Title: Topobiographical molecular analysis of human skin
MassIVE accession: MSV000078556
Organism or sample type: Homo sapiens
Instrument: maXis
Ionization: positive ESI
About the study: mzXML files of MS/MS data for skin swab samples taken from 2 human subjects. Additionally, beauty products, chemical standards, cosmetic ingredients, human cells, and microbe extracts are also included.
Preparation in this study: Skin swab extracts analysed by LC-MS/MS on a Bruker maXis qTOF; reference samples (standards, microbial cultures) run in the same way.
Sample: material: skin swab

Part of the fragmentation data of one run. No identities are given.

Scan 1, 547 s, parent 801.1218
<mass>115.1108 117.0889 173.1532 175.1345 231.1947 233.1746 640.4472 792.5913 798.2654 799.5829</mass>
<RelativeIntensity>56 63 100 51 96 51 96 49 51 93</RelativeIntensity>

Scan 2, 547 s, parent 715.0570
<mass>117.0892 157.1218 175.1324 233.1688 281.2461 354.9260 640.4476 640.9462 641.4529 712.5467</mass>
<RelativeIntensity>67 38 40 54 44 37 100 74 44 40</RelativeIntensity>

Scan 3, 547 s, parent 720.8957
<mass>117.0895 563.3725 640.4427 640.9431 679.4623 715.1974 715.5302 715.8607 717.5118 718.5082</mass>
<RelativeIntensity>55 40 100 38 47 41 45 45 41 41</RelativeIntensity>

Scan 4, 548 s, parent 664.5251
<mass>117.0904 173.1534 269.7215 656.1616 656.5032 657.8145 661.8359 662.1735 662.5045 662.8414</mass>
<RelativeIntensity>56 90 43 55 93 44 78 100 73 61</RelativeIntensity>

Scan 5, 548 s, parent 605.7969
<mass>115.1110 117.0898 173.1529 233.1722 597.9500 598.1185 598.4500 600.1081 603.7982 604.1317</mass>
<RelativeIntensity>52 61 74 57 45 65 75 72 100 83</RelativeIntensity>

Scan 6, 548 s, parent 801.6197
<mass>115.1123 117.0888 173.1516 231.1922 233.1758 327.7542 798.2626 798.9311 799.5840 799.9172</mass>
<RelativeIntensity>49 66 100 64 53 74 39 37 60 83</RelativeIntensity>

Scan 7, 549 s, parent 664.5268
<mass>115.1109 173.1531 269.7187 655.9966 656.1577 656.4973 657.0041 661.8387 662.1743 662.5055</mass>
<RelativeIntensity>34 75 32 64 33 87 44 67 100 80</RelativeIntensity>

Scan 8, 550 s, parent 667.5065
<mass>117.0918 173.1526 231.1944 655.9946 656.5002 663.8260 664.1598 664.5119 665.0112 665.5114</mass>
<RelativeIntensity>7 11 9 11 10 10 7 92 100 43</RelativeIntensity>

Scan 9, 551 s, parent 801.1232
<mass>115.1108 117.0890 173.1526 175.1288 231.1942 232.1989 289.2366 797.9282 798.6035 799.5818</mass>
<RelativeIntensity>93 76 100 56 69 39 47 47 60 90</RelativeIntensity>

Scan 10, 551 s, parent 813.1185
<mass>115.1109 117.0899 173.1530 175.1326 233.1737 809.6135 810.1179 810.6185 811.1187 811.6178</mass>
<RelativeIntensity>10 12 22 7 6 79 100 68 23 15</RelativeIntensity>

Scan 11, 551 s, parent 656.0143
<mass>115.1113 117.0906 173.1534 175.1320 231.1948 233.1732 269.7177 298.7364 309.2759 327.7585</mass>
<RelativeIntensity>82 39 100 40 94 49 74 48 45 47</RelativeIntensity>

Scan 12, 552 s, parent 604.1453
<mass>115.1104 117.0915 173.1530 269.7174 598.1170 598.4561 598.7839 599.7730 600.1053 600.4385</mass>
<RelativeIntensity>43 61 55 38 61 100 63 51 73 44</RelativeIntensity>

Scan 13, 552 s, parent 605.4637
<mass>233.1737 269.7177 327.7587 598.1222 598.4530 598.7878 599.7736 600.1057 600.4410 603.7954</mass>
<RelativeIntensity>65 47 37 77 66 52 79 91 70 100</RelativeIntensity>

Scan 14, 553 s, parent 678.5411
<mass>117.0903 173.1541 495.2659 551.3253 663.4514 674.9703 675.4794 675.8464 675.9763 676.4816</mass>
<RelativeIntensity>20 31 24 39 53 74 100 31 35 22</RelativeIntensity>

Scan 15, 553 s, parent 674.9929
<mass>117.0874 173.1547 309.2786 655.9833 670.5117 670.9656 671.4764 671.5990 671.9680 672.6086</mass>
<RelativeIntensity>39 100 63 27 28 66 74 30 34 30</RelativeIntensity>

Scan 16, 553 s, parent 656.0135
<mass>115.1115 117.0910 173.1528 231.1952 233.1740 269.7183 270.2208 289.2368 298.7391 327.7599</mass>
<RelativeIntensity>36 19 100 49 31 38 19 24 37 32</RelativeIntensity>

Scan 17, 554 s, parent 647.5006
<mass>115.1108 117.0913 173.1534 175.1307 231.1934 233.1752 289.2356 291.2150 349.2582 644.4746</mass>
<RelativeIntensity>28 16 100 32 42 45 16 28 18 22</RelativeIntensity>

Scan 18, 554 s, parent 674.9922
<mass>115.1124 117.0917 173.1543 233.1725 283.2606 309.2745 666.9619 670.9691 671.4727 672.6170</mass>
<RelativeIntensity>44 33 63 22 21 23 26 100 95 21</RelativeIntensity>

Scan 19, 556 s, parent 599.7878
<mass>115.1109 117.0904 173.1534 175.1319 233.1758 269.7188 272.1944 298.7381 327.7576 598.1202</mass>
<RelativeIntensity>44 52 65 36 93 30 46 40 47 100</RelativeIntensity>

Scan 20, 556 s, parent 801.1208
<mass>115.1116 117.0913 173.1538 231.1959 233.1740 269.7188 327.7572 472.8613 622.6182 669.9673</mass>
<RelativeIntensity>42 50 100 59 39 29 27 27 48 44</RelativeIntensity>

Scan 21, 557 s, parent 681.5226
<mass>115.1110 117.0905 173.1533 231.1929 677.9537 678.4554 678.5268 678.9577 679.0275 679.5313</mass>
<RelativeIntensity>9 9 14 7 16 16 100 9 94 47</RelativeIntensity>

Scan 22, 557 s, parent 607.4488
<mass>117.0904 173.1538 233.1756 301.2177 598.4526 599.7717 600.1056 600.4425 605.4491 605.7838</mass>
<RelativeIntensity>10 11 11 12 16 24 19 16 100 57</RelativeIntensity>

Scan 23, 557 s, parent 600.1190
<mass>115.1120 117.0909 173.1534 175.1325 231.1978 233.1745 269.7177 298.7382 598.1209 598.4518</mass>
<RelativeIntensity>47 40 70 40 44 65 60 37 100 94</RelativeIntensity>

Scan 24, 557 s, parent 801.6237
<mass>117.0918 173.1534 231.1959 233.1744 298.7430 327.7588 356.7836 622.6115 669.4692 799.9203</mass>
<RelativeIntensity>53 96 100 53 41 36 42 39 35 44</RelativeIntensity>

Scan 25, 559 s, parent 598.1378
<mass>115.1115 117.0900 173.1535 175.1333 231.1928 233.1738 243.1771 269.7215 298.7386 299.2417</mass>
<RelativeIntensity>78 77 100 56 50 46 42 99 52 49</RelativeIntensity>

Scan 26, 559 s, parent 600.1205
<mass>115.1110 117.0916 173.1529 214.1550 233.1737 269.7203 270.2211 298.7398 598.1214 598.4556</mass>
<RelativeIntensity>28 35 56 24 52 30 25 53 100 59</RelativeIntensity>

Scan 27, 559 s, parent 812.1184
<mass>115.1111 117.0914 173.1533 231.1960 233.1738 809.6154 810.1174 810.6182</mass>
<RelativeIntensity>11 6 14 5 6 100 93 41</RelativeIntensity>

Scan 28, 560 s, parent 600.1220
<mass>115.1115 117.0908 173.1524 175.1313 231.1942 233.1744 269.7180 298.7394 598.1208 598.4540</mass>
<RelativeIntensity>31 33 59 37 34 53 42 32 96 100</RelativeIntensity>

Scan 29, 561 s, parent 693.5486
<mass>117.0919 173.1509 231.1967 280.2666 298.2730 327.7645 669.4630 685.0150 687.4968 690.9866</mass>
<RelativeIntensity>47 100 49 52 38 38 40 93 37 38</RelativeIntensity>

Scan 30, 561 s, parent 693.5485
<mass>115.1111 173.1510 175.1367 233.1689 280.2591 289.2393 685.0118 685.5176 690.5283 691.5215</mass>
<RelativeIntensity>49 80 39 41 45 39 100 83 55 54</RelativeIntensity>

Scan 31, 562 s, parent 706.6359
<mass>173.1529 227.2001 228.1972 255.2316 283.2631 284.2653 309.2752 365.1348 669.4663 692.6516</mass>
<RelativeIntensity>23 23 19 17 100 20 22 20 27 17</RelativeIntensity>

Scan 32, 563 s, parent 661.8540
<mass>115.1115 117.0903 173.1535 231.1946 298.7395 655.9963 656.1590 656.4977 656.8309 656.9985</mass>
<RelativeIntensity>56 51 90 29 28 100 41 95 30 27</RelativeIntensity>

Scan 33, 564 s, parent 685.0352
<mass>115.1102 117.0906 173.1511 233.1734 681.5181 681.8533 682.1885 682.8380 683.1718 683.5066</mass>
<RelativeIntensity>26 27 42 30 52 41 29 100 94 69</RelativeIntensity>

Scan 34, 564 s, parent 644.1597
<mass>115.1117 117.0910 173.1540 233.1750 636.8157 637.1461 637.4848 638.4660 638.8016 642.4886</mass>
<RelativeIntensity>22 21 19 20 35 50 24 18 21 100</RelativeIntensity>

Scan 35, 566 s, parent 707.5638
<mass>115.1118 173.1530 227.1972 233.1749 283.2604 703.9930 704.4977 704.6375 704.9952 705.4993</mass>
<RelativeIntensity>24 29 19 17 29 96 100 17 44 39</RelativeIntensity>

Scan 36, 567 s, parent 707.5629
<mass>115.1099 117.0910 173.1537 231.1906 699.0382 703.9962 704.4988 704.9995 705.4962 705.9959</mass>
<RelativeIntensity>13 14 12 9 11 62 100 74 24 19</RelativeIntensity>

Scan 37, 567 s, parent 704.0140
<mass>115.1116 173.1537 269.2471 309.2755 699.9911 700.4873 700.5353 700.8664 700.9897 702.1855</mass>
<RelativeIntensity>42 45 79 60 100 93 68 72 73 47</RelativeIntensity>

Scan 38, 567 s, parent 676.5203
<mass>115.1122 117.0903 173.1528 175.1347 231.1947 233.1740 255.2322 283.2620 289.2344 291.2180</mass>
<RelativeIntensity>30 28 100 30 55 47 22 34 20 27</RelativeIntensity>

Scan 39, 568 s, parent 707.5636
<mass>115.1116 117.0896 173.1535 231.1946 703.9969 704.4985 704.9985 705.4993 705.6031 705.9991</mass>
<RelativeIntensity>13 11 11 7 67 100 42 23 7 14</RelativeIntensity>

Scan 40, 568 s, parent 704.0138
<mass>115.1112 173.1530 309.2751 695.4857 699.9894 700.4931 700.8708 700.9918 701.5302 702.1915</mass>
<RelativeIntensity>31 69 17 22 93 100 24 54 17 26</RelativeIntensity>

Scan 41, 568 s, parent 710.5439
<mass>173.1529 175.1324 699.5349 706.4772 706.9796 707.4753 707.5466 707.9799 708.0482 708.5493</mass>
<RelativeIntensity>9 6 6 6 15 8 69 9 100 50</RelativeIntensity>

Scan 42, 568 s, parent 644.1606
<mass>173.1541 175.1310 233.1754 269.7226 636.8120 637.1465 637.4830 638.4673 638.8055 642.4904</mass>
<RelativeIntensity>60 27 31 26 67 90 52 42 49 100</RelativeIntensity>

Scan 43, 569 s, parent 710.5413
<mass>117.0901 173.1546 706.4667 706.9757 707.4758 707.5479 707.9797 708.0476 708.5498</mass>
<RelativeIntensity>4 6 7 18 17 100 8 83 47</RelativeIntensity>

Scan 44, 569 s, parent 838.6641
<mass>115.1123 117.0907 173.1550 231.1944 269.2550 429.2860 830.1240 835.6873 836.1367 836.4544</mass>
<RelativeIntensity>65 57 100 100 32 42 54 40 35 47</RelativeIntensity>

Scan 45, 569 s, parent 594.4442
<mass>115.1114 117.0896 173.1521 175.1332 231.1935 233.1741 269.7174 291.2145 298.7388 356.7842</mass>
<RelativeIntensity>39 76 81 91 57 100 75 45 50 41</RelativeIntensity>

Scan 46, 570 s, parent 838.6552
<mass>108.0848 115.0794 115.1111 117.0889 173.1548 175.1338 231.1968 233.1725 561.4026 836.9559</mass>
<RelativeIntensity>39 48 76 77 92 55 79 41 39 100</RelativeIntensity>

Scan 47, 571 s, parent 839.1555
<mass>115.0772 115.1129 117.0901 173.1527 174.1606 231.1948 233.1731 347.2806 836.6160 836.9547</mass>
<RelativeIntensity>51 62 42 100 27 36 47 28 27 29</RelativeIntensity>

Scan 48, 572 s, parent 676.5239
<mass>115.1119 117.0915 173.1533 174.1562 175.1329 231.1951 232.1965 233.1744 283.2638 289.2354</mass>
<RelativeIntensity>34 28 100 26 32 77 19 27 25 23</RelativeIntensity>

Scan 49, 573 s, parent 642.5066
<mass>117.0897 173.1535 231.1941 636.8110 637.1499 637.4847 637.8206 638.4658 638.8044 639.1353</mass>
<RelativeIntensity>45 50 32 77 69 100 30 38 51 28</RelativeIntensity>

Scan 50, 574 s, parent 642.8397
<mass>117.0896 173.1522 175.1304 233.1729 636.8163 637.1484 637.4886 638.4690 638.8066 639.1373</mass>
<RelativeIntensity>65 100 44 39 72 86 54 86 57 33</RelativeIntensity>

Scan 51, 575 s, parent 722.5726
<mass>115.1103 117.0900 173.1533 174.1538 231.1932 283.2629 714.0416 714.5412 715.0385 720.6364</mass>
<RelativeIntensity>84 78 100 79 91 89 81 67 82 64</RelativeIntensity>

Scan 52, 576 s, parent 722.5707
<mass>115.1119 117.0904 173.1534 231.1942 233.1741 283.2597 714.0394 714.5400 720.2156 720.8817</mass>
<RelativeIntensity>65 92 100 46 74 59 62 41 53 46</RelativeIntensity>

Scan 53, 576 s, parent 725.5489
<mass>115.1117 117.0904 173.1528 175.1315 231.1940 233.1742 714.0366 722.5524 723.0549 723.5550</mass>
<RelativeIntensity>8 8 6 4 5 5 4 72 100 39</RelativeIntensity>

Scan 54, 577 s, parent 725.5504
<mass>115.1109 117.0902 173.1535 233.1743 714.5363 722.5532 723.0556 723.5562</mass>
<RelativeIntensity>7 6 10 4 6 100 84 31</RelativeIntensity>

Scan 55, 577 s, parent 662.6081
<mass>115.1121 117.0923 173.1530 175.1327 227.2008 233.1753 255.2310 272.1950 283.2632 284.2657</mass>
<RelativeIntensity>14 13 30 14 35 25 26 15 100 21</RelativeIntensity>

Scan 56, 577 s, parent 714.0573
<mass>115.1107 159.1372 173.1533 174.1580 231.1950 233.1718 269.7186 270.2130 298.7368 710.5292</mass>
<RelativeIntensity>37 33 100 41 61 51 36 38 64 38</RelativeIntensity>

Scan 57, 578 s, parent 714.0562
<mass>115.1115 117.0897 159.1377 173.1529 231.1949 233.1749 269.7161 298.7384 347.2792 349.2572</mass>
<RelativeIntensity>35 58 27 96 100 31 27 34 30 27</RelativeIntensity>

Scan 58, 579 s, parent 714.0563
<mass>115.1109 173.1536 175.1336 231.1953 233.1744 269.7196 289.2369 298.7411 327.7595 356.7821</mass>
<RelativeIntensity>42 100 19 50 30 36 30 20 29 19</RelativeIntensity>

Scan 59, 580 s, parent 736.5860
<mass>115.1108 117.0906 173.1536 231.1930 309.2294 733.0187 733.5215 734.0233 734.2136 734.5289</mass>
<RelativeIntensity>21 15 38 19 11 61 100 48 22 16</RelativeIntensity>

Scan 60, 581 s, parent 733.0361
<mass>115.1116 117.0895 173.1511 231.1917 297.2802 309.2724 728.2098 728.5092 729.0071 729.5128</mass>
<RelativeIntensity>29 21 37 28 16 19 15 20 100 57</RelativeIntensity>

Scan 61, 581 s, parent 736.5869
<mass>115.1100 173.1524 175.1327 733.0150 733.5164 734.0182 734.2125 734.5250 734.8840 735.0197</mass>
<RelativeIntensity>14 41 13 65 100 64 21 35 13 15</RelativeIntensity>

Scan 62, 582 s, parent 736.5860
<mass>115.1105 117.0901 173.1531 175.1331 233.1751 733.0165 733.5190 734.0187 734.5220 734.8757</mass>
<RelativeIntensity>15 12 24 15 10 51 100 67 42 12</RelativeIntensity>

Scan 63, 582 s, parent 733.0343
<mass>115.1099 117.0903 173.1517 175.1322 233.1749 281.2480 729.0143 729.5165 730.0200 730.5328</mass>
<RelativeIntensity>18 17 51 19 14 14 100 70 22 20</RelativeIntensity>

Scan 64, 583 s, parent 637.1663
<mass>115.1113 117.0905 173.1522 175.1349 231.1940 233.1726 269.7171 328.2590 635.4972 635.5574</mass>
<RelativeIntensity>19 19 29 20 15 26 28 12 13 100</RelativeIntensity>

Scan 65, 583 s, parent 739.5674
<mass>117.0901 173.1542 233.1747 735.4935 735.9950 736.4982 736.5673 736.9998 737.0700 737.5749</mass>
<RelativeIntensity>15 8 8 12 21 20 92 9 100 87</RelativeIntensity>

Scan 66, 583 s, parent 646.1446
<mass>173.1532 637.1483 637.4827 638.4660 642.4863 642.8239 643.1587 643.4930 644.1426 644.4791</mass>
<RelativeIntensity>19 15 12 20 12 44 26 18 76 100</RelativeIntensity>

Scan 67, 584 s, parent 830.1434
<mass>115.1114 117.0911 173.1524 231.1924 233.1736 269.7226 337.2662 347.2771 482.3794 828.6226</mass>
<RelativeIntensity>36 43 100 35 40 21 20 23 20 20</RelativeIntensity>

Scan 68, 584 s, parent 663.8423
<mass>115.1105 117.0886 173.1526 175.1327 656.4950 656.8336 657.8163 658.1513 661.8372 662.1690</mass>
<RelativeIntensity>18 21 21 21 39 22 15 20 100 100</RelativeIntensity>

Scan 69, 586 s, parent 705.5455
<mass>115.1117 117.0887 173.1533 231.1963 233.1726 349.2574 407.2966 523.3855 702.5163 702.6258</mass>
<RelativeIntensity>65 53 100 47 41 29 26 27 37 26</RelativeIntensity>

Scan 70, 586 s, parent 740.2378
<mass>117.0915 175.1315 734.2160 736.4996 736.5687 737.0702 737.5090 737.5729 738.0734 738.5818</mass>
<RelativeIntensity>26 31 20 21 55 100 20 74 32 21</RelativeIntensity>

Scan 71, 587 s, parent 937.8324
<mass>339.2891 601.5187 602.5215 603.5345 604.5376 605.5416 883.7767 884.7765 885.7885 921.8135</mass>
<RelativeIntensity>9 38 16 100 38 9 21 16 13 7</RelativeIntensity>

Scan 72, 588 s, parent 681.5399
<mass>115.1106 117.0893 173.1530 175.1326 231.1959 233.1767 675.5140 675.8397 677.1608 677.4902</mass>
<RelativeIntensity>61 52 100 38 35 47 88 90 37 63</RelativeIntensity>

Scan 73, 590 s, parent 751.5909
<mass>115.1120 117.0906 173.1533 175.1317 233.1737 310.2828 743.0629 748.6422 748.8552 749.5637</mass>
<RelativeIntensity>61 47 100 40 40 28 29 25 24 50</RelativeIntensity>

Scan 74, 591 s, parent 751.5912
<mass>115.1127 117.0891 173.1545 175.1319 231.1930 743.0516 743.5658 744.0515 749.1880 749.8330</mass>
<RelativeIntensity>50 100 90 25 46 23 39 34 45 26</RelativeIntensity>

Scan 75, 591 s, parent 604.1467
<mass>115.1125 173.1529 233.1741 269.7198 598.1205 598.4559 598.7877 599.7729 600.1043 600.4418</mass>
<RelativeIntensity>29 46 26 29 73 100 41 45 60 45</RelativeIntensity>

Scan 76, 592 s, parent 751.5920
<mass>115.1116 117.0916 173.1523 233.1712 298.7356 485.3504 743.0597 743.5583 744.0678 749.5317</mass>
<RelativeIntensity>68 98 100 33 38 34 40 49 37 42</RelativeIntensity>

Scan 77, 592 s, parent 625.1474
<mass>115.1114 173.1522 617.4677 617.8033 618.1374 618.4700 619.1201 619.4525 623.1407 623.4780</mass>
<RelativeIntensity>22 29 46 42 33 22 34 36 92 100</RelativeIntensity>

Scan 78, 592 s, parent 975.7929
<mass>129.9869 147.1183 173.1540 599.4985 619.5432 881.7521 899.7355 935.7805 936.7881 973.7459</mass>
<RelativeIntensity>8 9 7 12 9 13 10 12 9 100</RelativeIntensity>

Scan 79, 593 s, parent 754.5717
<mass>115.1100 117.0900 173.1526 175.1314 743.0453 744.0686 751.5723 752.0749 752.5768</mass>
<RelativeIntensity>6 9 5 5 4 5 85 100 40</RelativeIntensity>

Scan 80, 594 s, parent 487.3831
<mass>135.1184 241.1075 321.2084 337.2054 338.2102 339.2204 340.2220 355.2142 356.2143 357.2283</mass>
<RelativeIntensity>18 21 80 77 39 100 21 67 18 41</RelativeIntensity>

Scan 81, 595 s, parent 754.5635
<mass>117.0924 173.1497 231.1124 231.1978 665.4012 725.0010 743.0525 751.5720 752.0739 752.5770</mass>
<RelativeIntensity>14 29 10 11 10 16 15 78 100 74</RelativeIntensity>

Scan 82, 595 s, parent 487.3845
<mass>319.1915 321.2088 337.2047 338.2036 339.2191 340.2217 355.2148 356.2120 357.2301 376.2443</mass>
<RelativeIntensity>57 55 80 23 81 22 62 22 100 24</RelativeIntensity>

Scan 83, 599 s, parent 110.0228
<mass>91.0075 98.0125 99.0124 100.0127 101.0085</mass>
<RelativeIntensity>10 12 100 18 19</RelativeIntensity>
